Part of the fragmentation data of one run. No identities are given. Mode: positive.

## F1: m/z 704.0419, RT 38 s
644.014 999
645.013 230
602.027 161
622.036 75
582.014 55

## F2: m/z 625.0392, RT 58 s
622.029 999
623.032 177
540.006 112
477.989 45
558.018 38
475.994 23
393.971 22
455.988 21

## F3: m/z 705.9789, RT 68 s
644.009 999
705.976 230
645.019 142
602.022 135
622.034 55
582.010 41
603.030 33

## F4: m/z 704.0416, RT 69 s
644.009 999
602.020 213
645.016 113
582.017 44

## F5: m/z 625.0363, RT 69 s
622.029 999
623.032 170
540.006 115
477.989 45
558.016 35
393.971 27
475.993 27
455.988 23

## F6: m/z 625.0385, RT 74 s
622.029 999
623.031 167
540.006 111
477.989 42
558.018 38
393.971 25
475.994 23

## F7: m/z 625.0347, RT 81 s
622.029 999
623.032 180
540.006 116
477.990 41
558.017 38
475.993 24
393.971 22

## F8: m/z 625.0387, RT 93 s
622.029 999
623.032 175
540.006 108
477.990 40
558.018 34
475.994 25
393.972 22
455.987 20

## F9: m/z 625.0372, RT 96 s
622.029 999
623.032 179
540.006 113
477.989 41
558.017 36
475.994 26
393.971 24
455.987 23

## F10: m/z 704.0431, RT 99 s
644.010 999
645.011 142
602.031 109
84.961 50
582.011 42
685.983 36

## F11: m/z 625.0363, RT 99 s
622.029 999
623.032 176
540.006 114
477.989 42
558.016 38
475.994 23
393.971 23
455.987 21

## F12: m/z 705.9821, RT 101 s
644.010 999
645.006 192
602.013 153
622.037 62

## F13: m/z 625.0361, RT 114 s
622.029 999
623.033 182
540.006 109
477.989 45
558.017 38
475.994 26
393.971 24
455.989 21

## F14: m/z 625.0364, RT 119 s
622.029 999
623.031 172
540.006 112
477.989 42
558.017 40
475.994 24
393.971 23
455.988 21

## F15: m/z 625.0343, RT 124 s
622.029 999
623.032 175
540.006 114
477.989 42
558.017 36
475.994 23
393.972 22
455.988 22

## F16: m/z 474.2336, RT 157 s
151.039 999
471.224 935
260.110 900
147.044 761
203.056 690
472.215 438
474.234 377
216.128 367
471.181 347
167.062 333

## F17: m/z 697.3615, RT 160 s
697.362 999
84.079 22
89.059 21
328.981 19

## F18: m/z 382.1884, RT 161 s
382.190 999
147.045 761
204.100 676
163.041 617
202.107 438
380.141 386
295.197 382
313.203 357
99.044 349
164.076 342

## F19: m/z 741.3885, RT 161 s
741.387 999
622.030 33
363.123 27

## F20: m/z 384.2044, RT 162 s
384.205 999
202.105 244
382.199 123
313.206 115
204.101 105
217.095 99
196.135 87
123.116 85
382.131 81
102.090 77

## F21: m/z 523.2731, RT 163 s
523.272 999
133.087 112
521.253 100
520.769 93
89.060 81
520.261 79
204.099 60
147.046 49
343.161 48
393.213 42

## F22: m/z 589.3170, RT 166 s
589.312 999
558.019 111
133.086 92
586.046 81
586.300 79
151.039 68
89.063 67
137.060 47
198.093 41
180.103 38

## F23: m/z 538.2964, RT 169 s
538.296 999
535.789 16
133.086 16
177.113 15
536.281 14
535.285 13
144.078 12
89.062 9
536.781 7

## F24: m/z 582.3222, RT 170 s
582.322 999
133.085 28
89.060 19
579.314 16
177.112 16
144.077 8
579.815 8

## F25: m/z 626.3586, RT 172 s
626.358 999
623.041 266
624.043 82
133.088 65
89.061 34
541.017 25
177.115 25
623.348 21
622.036 12
623.848 12

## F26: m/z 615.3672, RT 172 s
133.088 999
89.062 597
177.115 456
144.080 377
166.092 261
221.142 162
87.046 110
188.106 107
582.337 98
383.153 96

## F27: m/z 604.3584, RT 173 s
133.088 999
89.062 786
177.115 442
151.042 272
124.082 263
102.070 231
155.101 217
87.045 195
601.337 172
166.093 113

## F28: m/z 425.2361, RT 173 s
133.088 999
89.062 587
423.234 548
177.115 405
124.081 276
259.099 242
425.235 222
233.074 200
102.069 185
73.031 171

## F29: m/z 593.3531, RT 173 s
343.171 999
344.178 956
468.257 252
469.263 218
345.182 202
591.326 120
470.268 57
466.243 57
467.247 49
346.185 24

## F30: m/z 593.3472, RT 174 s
344.181 999
343.174 660
593.347 296
345.186 257
468.260 193
470.275 175
469.266 163
591.331 44
471.278 40
346.188 36

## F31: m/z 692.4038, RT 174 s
692.404 999
133.089 88
89.062 59
333.070 38
177.116 36
144.080 24
689.389 16
689.898 14
102.070 12
146.097 12

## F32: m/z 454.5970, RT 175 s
133.088 999
89.062 690
177.117 433
452.919 340
73.030 298
124.083 245
80.056 217
151.044 204
233.076 203
146.096 195

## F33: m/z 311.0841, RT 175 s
156.078 999
108.046 403
156.013 368
92.051 200
311.084 165
245.106 116
154.063 103
218.025 97
173.060 90
157.081 67

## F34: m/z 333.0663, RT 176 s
333.068 999
151.042 269
167.072 207
137.063 95
151.075 95
243.149 87
142.123 84
243.107 73
257.119 69
285.115 66

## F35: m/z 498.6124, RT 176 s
498.610 999
133.087 510
89.061 392
496.604 296
177.114 258
496.937 228
144.078 157
124.082 140
221.140 83
102.068 76

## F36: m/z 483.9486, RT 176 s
133.087 999
89.061 601
177.114 496
124.082 318
482.268 312
481.930 254
144.078 248
481.259 215
393.216 194
166.091 175

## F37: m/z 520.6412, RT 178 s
89.061 999
133.087 990
177.113 323
144.077 309
124.081 294
102.069 289
80.055 159
87.045 122
221.137 122
73.030 117

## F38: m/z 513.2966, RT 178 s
89.061 999
133.086 900
177.113 763
511.277 657
144.078 410
73.030 369
173.081 262
511.610 259
396.326 251
124.081 201

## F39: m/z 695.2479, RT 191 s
151.039 999
137.060 205
471.144 120
259.096 116
152.041 98
309.112 85
163.038 57
472.145 50
193.049 50
483.180 48

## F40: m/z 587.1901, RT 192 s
151.039 999
175.039 304
463.138 258
466.235 226
137.059 195
587.195 184
339.089 173
231.065 167
417.134 166
464.218 147

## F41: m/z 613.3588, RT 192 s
180.102 999
610.175 232
611.180 191
181.104 160
151.041 141
305.185 51
611.295 46
311.128 46
147.042 45
253.139 43

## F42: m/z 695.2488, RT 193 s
151.039 999
137.059 147
259.096 104
471.143 67
152.041 64
309.112 63
163.038 46
483.179 43
211.062 42
277.088 40

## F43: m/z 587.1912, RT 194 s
151.039 999
231.065 393
137.060 390
297.112 312
321.114 254
429.134 164
199.039 149
257.082 104
466.232 103
558.016 102

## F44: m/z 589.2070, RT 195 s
151.039 999
137.060 501
231.066 338
297.111 212
175.039 187
321.111 152
339.088 127
199.039 125
152.043 123
283.096 114

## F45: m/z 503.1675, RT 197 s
503.166 999
151.040 239
501.118 105
461.090 56
175.073 54
151.072 53
95.051 45
419.147 45
323.123 44
152.043 41

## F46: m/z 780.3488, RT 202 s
634.312 999
635.315 475
208.098 240
147.044 181
616.307 106
151.038 89
410.199 82
617.299 75
777.283 72
482.267 66

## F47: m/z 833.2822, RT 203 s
151.039 999
681.232 253
153.054 140
152.043 129
682.239 91
339.124 62
513.193 53
259.097 52
663.218 41
299.094 40

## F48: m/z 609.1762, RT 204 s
609.173 999
151.038 134
343.162 81
484.249 66
565.181 63
152.042 51
361.175 44
486.261 41
347.164 38
567.183 35

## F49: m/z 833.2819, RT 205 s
151.039 999
681.231 151
153.055 151
152.042 116
682.237 79
137.059 51
325.103 47
663.223 43
299.095 38
679.220 34

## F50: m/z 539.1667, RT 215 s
151.039 999
539.169 361
191.072 357
317.118 277
321.112 251
175.076 228
137.060 223
349.141 194
347.127 191
333.113 173

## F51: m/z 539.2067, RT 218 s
151.039 999
137.060 806
191.071 701
321.113 538
347.127 408
317.117 389
333.112 372
175.075 347
335.128 238
349.144 234

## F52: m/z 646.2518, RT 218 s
297.112 999
298.116 215
335.128 200
201.092 182
137.060 173
187.075 144
321.113 133
333.111 112
175.075 78
299.126 77

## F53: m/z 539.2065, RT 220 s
151.039 999
137.060 735
191.070 622
321.112 442
317.117 372
333.112 349
175.075 338
347.127 318
335.127 252
349.143 193

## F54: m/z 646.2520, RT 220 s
297.112 999
298.116 180
335.128 179
137.060 175
201.091 149
321.112 141
187.076 134
333.111 108
347.128 82
175.075 64

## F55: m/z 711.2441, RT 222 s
367.152 999
151.039 818
368.155 240
137.059 67
152.042 65
385.109 50
385.161 42
369.155 36
297.115 35
481.168 31

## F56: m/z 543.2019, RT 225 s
151.039 999
417.136 255
191.069 155
192.073 131
279.002 126
317.115 123
541.182 117
322.114 108
318.119 99
359.127 94

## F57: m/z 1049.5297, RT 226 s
1049.529 999
151.038 45
138.054 29
204.086 28
1047.533 22
703.252 20
366.139 20
1046.516 19
1047.019 19
274.094 18

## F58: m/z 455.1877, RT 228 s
266.154 999
267.157 161
210.129 132
151.037 49
211.132 34
129.052 34

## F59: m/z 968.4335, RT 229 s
822.396 999
823.397 523
968.432 187
396.180 153
824.400 141
820.382 64
397.185 60
465.240 57
816.387 57
147.044 56

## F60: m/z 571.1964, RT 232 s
151.039 999
137.060 652
175.039 188
525.191 174
571.193 170
401.139 119
390.146 118
362.114 118
199.076 115
152.043 110

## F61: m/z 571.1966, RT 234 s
151.039 999
137.059 509
362.116 375
199.076 214
388.131 203
525.189 187
389.140 142
175.040 135
259.100 129
432.121 123

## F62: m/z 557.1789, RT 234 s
557.178 999
151.039 177
137.059 94
391.126 42
147.042 34
165.054 30
277.093 27
431.142 27
140.070 27
245.080 27

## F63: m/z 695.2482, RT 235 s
151.039 999
233.079 245
369.138 220
326.120 170
323.124 136
693.234 129
307.098 125
339.122 107
311.129 92
137.061 89

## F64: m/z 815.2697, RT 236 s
151.039 999
595.349 816
153.054 651
596.353 333
303.170 318
180.103 271
497.158 140
470.269 138
327.091 115
498.165 115

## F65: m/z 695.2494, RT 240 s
151.039 999
339.123 154
137.062 129
307.098 114
325.115 111
369.127 87
693.245 85
362.111 81
152.042 79
364.130 79

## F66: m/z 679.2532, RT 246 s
151.039 999
137.060 728
297.112 280
677.233 274
325.106 270
437.196 261
679.247 254
339.123 225
259.098 211
509.192 155

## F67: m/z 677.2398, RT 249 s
151.038 999
325.106 520
293.079 414
677.236 327
137.059 291
526.197 237
351.122 223
319.100 187
337.142 169
265.086 159

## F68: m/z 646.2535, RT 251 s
297.113 999
187.075 548
201.090 536
335.129 473
137.059 322
333.113 288
321.113 283
317.117 207
347.128 194
298.115 187

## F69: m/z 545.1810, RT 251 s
151.039 999
333.114 196
364.131 181
545.174 112
152.044 98
221.118 95
365.137 94
137.060 82
241.084 77
337.107 64

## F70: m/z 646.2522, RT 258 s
297.113 999
201.091 522
187.075 383
333.113 333
137.059 302
335.129 286
298.115 212
175.075 192
321.112 187
299.127 176

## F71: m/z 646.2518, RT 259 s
297.112 999
201.092 441
187.075 405
333.112 340
335.127 276
137.059 262
321.112 236
347.128 220
298.116 192
299.125 181

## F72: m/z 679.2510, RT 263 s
151.039 999
350.164 897
525.189 819
137.060 609
524.183 603
401.138 546
350.665 485
362.114 471
353.173 437
363.121 400

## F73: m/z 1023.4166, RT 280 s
151.039 999
138.056 155
204.086 153
365.139 131
137.059 126
497.158 125
205.121 123
366.137 84
325.140 79
297.110 77

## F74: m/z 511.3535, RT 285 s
219.175 999
384.252 631
168.102 470
293.184 210
385.257 200
220.178 145
169.105 73
328.193 72
294.190 59
383.244 52

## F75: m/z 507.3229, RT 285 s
384.254 999
383.246 401
385.256 192
219.175 92
328.192 87
507.319 82
137.060 38
126.092 30
382.245 24
168.102 24

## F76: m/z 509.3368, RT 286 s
384.254 999
385.258 228
383.244 124
509.335 110
328.192 96
203.107 61
126.090 42
137.059 37
168.101 32
386.259 32

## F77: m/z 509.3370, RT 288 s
384.253 999
385.258 288
383.245 232
509.335 104
137.060 69
386.259 65
328.193 47
203.107 36
171.080 36
126.093 35

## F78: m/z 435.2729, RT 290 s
215.090 999
435.273 537
323.279 106
216.092 97
217.109 93
379.209 50
341.283 50
321.138 48
111.040 42

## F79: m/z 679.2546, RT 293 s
325.143 999
151.039 249
326.148 179
310.119 125
275.108 72
293.121 69
261.091 68
677.242 65
339.119 60
527.208 53

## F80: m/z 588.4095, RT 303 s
588.411 999
301.155 177
558.012 160
586.043 101
180.099 60
466.232 47
467.229 44
559.037 43
475.991 41

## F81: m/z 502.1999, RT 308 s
502.198 999
219.173 230
151.040 153
340.130 120
378.144 89
156.012 85
217.086 75
488.180 74
137.058 69
413.240 63

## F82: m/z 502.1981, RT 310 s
219.175 999
502.198 149
374.178 116
220.178 110
156.012 95
285.020 73
375.181 61
151.041 50
165.088 50
340.129 47

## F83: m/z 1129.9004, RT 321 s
359.295 999
360.298 244
341.284 158
323.274 47
195.139 44
361.299 41
342.290 40
223.172 38
263.200 37
209.154 34

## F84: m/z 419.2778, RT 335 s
419.277 999
339.221 164
321.213 51
293.141 45
137.060 42
393.196 40
357.236 37
340.227 33
417.223 33
129.051 22

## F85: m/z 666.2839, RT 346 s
340.131 999
663.433 285
341.135 230
622.027 195
151.076 125
664.433 125
203.108 121
339.127 119
327.165 101
151.043 52

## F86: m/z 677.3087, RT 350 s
351.157 999
677.308 764
349.140 549
159.042 431
350.148 181
352.159 174
213.089 139
160.047 54
353.162 43
367.152 40

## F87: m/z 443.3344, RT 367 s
443.336 999
342.112 283
344.128 185
357.135 98
346.122 86
343.115 79
98.984 72
359.149 64
374.103 63
376.114 59

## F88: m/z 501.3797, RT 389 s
501.376 999
136.052 143
313.272 89
124.112 46
329.251 21
98.983 20

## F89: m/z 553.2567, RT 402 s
550.627 999
553.256 928
551.631 502
419.184 68
298.347 43
420.193 30
430.694 27

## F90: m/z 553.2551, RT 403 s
550.626 999
553.253 606
551.631 472
419.181 30

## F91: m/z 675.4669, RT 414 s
675.465 999
637.306 159
581.248 155
525.184 59
337.024 51
582.240 51
638.309 41
393.083 36

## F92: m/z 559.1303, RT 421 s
559.130 999
301.210 101
357.071 38
225.062 33
557.460 30
223.060 27
301.059 23
137.059 22
224.062 21
283.055 19

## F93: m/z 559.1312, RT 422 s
559.131 999
557.452 84
301.211 81
227.038 43
184.889 42
557.367 38
223.064 35
539.448 33
357.068 29
156.088 28

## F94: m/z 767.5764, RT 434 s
357.279 999
358.281 263
355.265 214
729.544 103
356.267 87
309.260 74
339.269 70
730.551 69
359.286 48
373.272 47

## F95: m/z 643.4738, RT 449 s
643.479 999
640.461 65

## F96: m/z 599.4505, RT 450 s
599.452 999
597.442 163
596.443 64
179.001 32
184.892 31
317.206 31
341.298 31

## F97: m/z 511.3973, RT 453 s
511.398 999
142.938 126
283.265 60
257.270 31
256.261 31

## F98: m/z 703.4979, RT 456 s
703.496 999
184.075 102
700.595 32
701.446 25
371.162 25
194.996 23
701.521 22

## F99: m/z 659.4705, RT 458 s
659.472 999
136.059 155
551.326 140
495.260 129
607.385 94
621.445 63
429.328 52
657.468 52
323.182 49
184.886 43

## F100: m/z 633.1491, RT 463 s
633.151 999
357.065 70
225.060 40
355.072 40
631.464 39
283.052 38
631.376 33
224.062 32
333.112 31
285.023 31

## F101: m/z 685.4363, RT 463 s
685.434 999
685.295 24
685.353 22

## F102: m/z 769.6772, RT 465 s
357.279 999
769.673 854
179.001 331
358.283 296
194.996 239
213.005 128
339.270 120
197.012 118
229.002 103
164.985 97

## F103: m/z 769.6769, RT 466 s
769.673 999
357.278 410
179.000 308
194.996 235
213.006 208
197.013 163
358.281 147
229.001 135
210.991 114
180.986 102

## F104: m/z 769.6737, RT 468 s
769.674 999
179.000 349
357.279 275
194.997 215
213.004 199
229.002 189
197.011 164
214.989 115
210.989 105
435.279 99

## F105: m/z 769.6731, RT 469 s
769.678 999
179.001 461
357.279 291
197.011 257
194.994 223
229.004 223
249.078 164
210.997 150
164.987 147
213.012 143

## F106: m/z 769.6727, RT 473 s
769.674 999
179.001 464
210.990 240
194.996 239
229.003 237
197.012 186
213.006 180
180.982 135
435.280 115
195.998 108

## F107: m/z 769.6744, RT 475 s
769.675 999
194.996 294
179.000 287
164.984 104
435.281 98
197.010 84
281.107 77
210.992 75
180.001 73
267.089 73

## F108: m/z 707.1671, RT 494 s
707.168 999
357.073 57
356.070 51
355.070 38
184.076 31
337.256 28
360.031 26
223.064 24
225.062 23
431.085 22

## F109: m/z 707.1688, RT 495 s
707.168 999
357.066 46
355.069 39
356.071 38
223.066 27
359.028 25
299.064 23
224.065 21
225.060 19
283.048 19

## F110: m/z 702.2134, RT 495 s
355.069 999
223.064 405
356.070 342
359.028 335
371.100 263
299.062 231
341.018 222
285.010 222
429.088 207
357.067 180

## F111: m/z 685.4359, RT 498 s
685.436 999
355.072 134
429.100 97
427.314 90
223.063 88
372.104 84
266.997 82
285.016 80
683.417 73
341.023 66

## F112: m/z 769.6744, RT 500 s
769.674 999
179.002 346
194.998 324
213.008 203
229.001 187
164.986 184
197.011 174
180.983 167
210.991 127
435.279 93

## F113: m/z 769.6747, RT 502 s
769.673 999
179.002 359
194.996 298
229.002 204
197.012 183
164.986 163
213.006 151
210.991 134
180.000 110
180.981 100

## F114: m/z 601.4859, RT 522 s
601.486 999
179.000 838
197.012 478
194.997 462
324.207 332
213.005 246
180.981 235
164.986 225
281.105 211
267.090 208

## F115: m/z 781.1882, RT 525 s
781.186 999
357.068 174
355.070 150
356.070 119
223.065 110
299.060 82
373.094 81
281.051 51
430.091 51
342.018 47

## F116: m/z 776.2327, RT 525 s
355.071 999
359.030 394
356.070 352
281.051 340
371.102 340
299.061 339
223.064 276
429.090 261
357.068 198
285.011 181

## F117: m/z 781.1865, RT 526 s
781.188 999
355.070 123
357.069 118
356.071 92
223.063 72
299.061 51
281.051 50
361.027 45
371.100 43
285.010 41

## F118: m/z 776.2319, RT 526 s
355.071 999
371.101 377
359.029 316
223.065 312
356.071 310
299.063 277
281.051 234
357.069 230
429.091 220
341.017 205
